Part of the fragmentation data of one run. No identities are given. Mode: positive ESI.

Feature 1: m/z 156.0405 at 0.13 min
52.9394 [14%]
55.9345 [77%]
55.9552 [35%]
56.9638 [100%]
60.9845 [33%]
63.0238 [51%]

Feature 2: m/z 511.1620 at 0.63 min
54.0318 [47%]
61.0089 [37%]
92.0343 [45%]
114.0573 [43%]
154.0245 [60%]
176.0524 [100%]
203.0668 [28%]
204.0555 [32%]
219.0472 [34%]
221.0730 [42%]
235.0119 [60%]
288.0759 [36%]
314.0373 [36%]
323.0238 [67%]

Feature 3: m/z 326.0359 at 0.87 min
64.0044 [24%]
95.9686 [33%]
108.9734 [32%]
119.9671 [31%]
120.9686 [62%]
134.9770 [48%]
135.9673 [45%]
140.9435 [26%]
151.9281 [40%]
154.9493 [23%]
160.9696 [56%]
179.9292 [100%]
200.9768 [40%]
203.9243 [46%]

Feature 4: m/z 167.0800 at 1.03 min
53.0265 [72%]
54.0235 [100%]
60.9940 [31%]
62.0026 [26%]
63.0108 [37%]
64.0142 [50%]
66.0075 [22%]
66.0191 [41%]
68.9616 [24%]
74.0030 [24%]
77.0244 [45%]
80.0330 [45%]
87.0046 [45%]
88.0109 [42%]

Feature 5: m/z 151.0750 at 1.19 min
50.0084 [63%]
51.0166 [100%]
52.0234 [13%]
55.0104 [16%]
62.0071 [40%]
63.0138 [6%]
64.0196 [21%]
65.0328 [19%]
66.0332 [12%]
74.0037 [37%]
77.0287 [55%]
80.0392 [22%]
89.0267 [6%]
92.0406 [15%]

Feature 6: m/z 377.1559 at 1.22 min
59.0066 [10%]
94.0305 [11%]
109.0602 [13%]
120.0263 [13%]
120.0404 [18%]
147.0454 [13%]
149.0283 [23%]
172.0406 [9%]
173.0474 [10%]
176.0369 [9%]
200.0325 [17%]
201.0387 [73%]
202.0464 [21%]
216.0621 [100%]

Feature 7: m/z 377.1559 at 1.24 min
82.0184 [22%]
94.0405 [29%]
115.0370 [17%]
120.0400 [38%]
124.0713 [20%]
134.0501 [29%]
149.0264 [30%]
172.0358 [22%]
175.0232 [21%]
176.0321 [19%]
200.0310 [22%]
201.0379 [100%]
202.0443 [21%]
216.0600 [97%]

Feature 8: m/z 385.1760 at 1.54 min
69.0532 [31%]
77.0186 [87%]
79.0392 [48%]
91.0321 [100%]
115.0250 [35%]
119.0561 [32%]
126.9747 [62%]
128.0193 [59%]
130.0326 [35%]
153.0157 [41%]
159.0044 [40%]
166.0287 [31%]
171.9948 [35%]
185.0436 [30%]

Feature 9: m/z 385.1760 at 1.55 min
68.0325 [43%]
77.0164 [100%]
79.0315 [43%]
91.0279 [77%]
122.0272 [39%]
128.0124 [59%]
140.0107 [44%]
142.0235 [41%]
169.0312 [40%]
179.0363 [56%]
205.0294 [56%]
234.0206 [45%]
263.0040 [43%]
330.0213 [59%]

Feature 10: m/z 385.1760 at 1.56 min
55.0406 [67%]
77.0199 [63%]
79.0365 [57%]
82.0080 [69%]
91.0312 [100%]
94.0407 [50%]
98.0375 [60%]
116.0184 [92%]
128.0264 [54%]
129.0244 [51%]
140.0116 [59%]
176.0679 [70%]
201.0204 [53%]
227.0213 [51%]

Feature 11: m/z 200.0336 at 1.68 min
51.0206 [26%]
62.0119 [9%]
63.0198 [100%]
68.0097 [21%]
73.0052 [7%]
75.0184 [18%]
77.0347 [16%]
88.0255 [7%]
89.0338 [34%]
90.0265 [10%]
98.0090 [7%]
99.0040 [17%]
100.0134 [31%]
115.0471 [8%]

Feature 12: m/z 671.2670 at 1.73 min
117.0622 [17%]
467.2133 [20%]
480.2245 [55%]
495.2525 [24%]
496.2436 [16%]
527.2431 [17%]
538.2267 [22%]
539.2422 [100%]
540.2480 [60%]
541.2505 [21%]
553.2618 [17%]
597.2448 [32%]
598.2529 [28%]
611.2592 [21%]

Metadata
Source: Antarctic bacteria
Mass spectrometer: Agilent QTOF
Study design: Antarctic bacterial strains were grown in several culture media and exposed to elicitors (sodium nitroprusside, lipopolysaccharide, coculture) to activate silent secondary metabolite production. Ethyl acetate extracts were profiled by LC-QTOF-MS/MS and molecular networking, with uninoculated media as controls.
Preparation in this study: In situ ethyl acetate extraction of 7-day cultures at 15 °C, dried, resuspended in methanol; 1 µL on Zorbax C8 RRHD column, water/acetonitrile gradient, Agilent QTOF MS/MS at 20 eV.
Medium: YES
Treatment: sodium nitroprusside (SNP)
Project: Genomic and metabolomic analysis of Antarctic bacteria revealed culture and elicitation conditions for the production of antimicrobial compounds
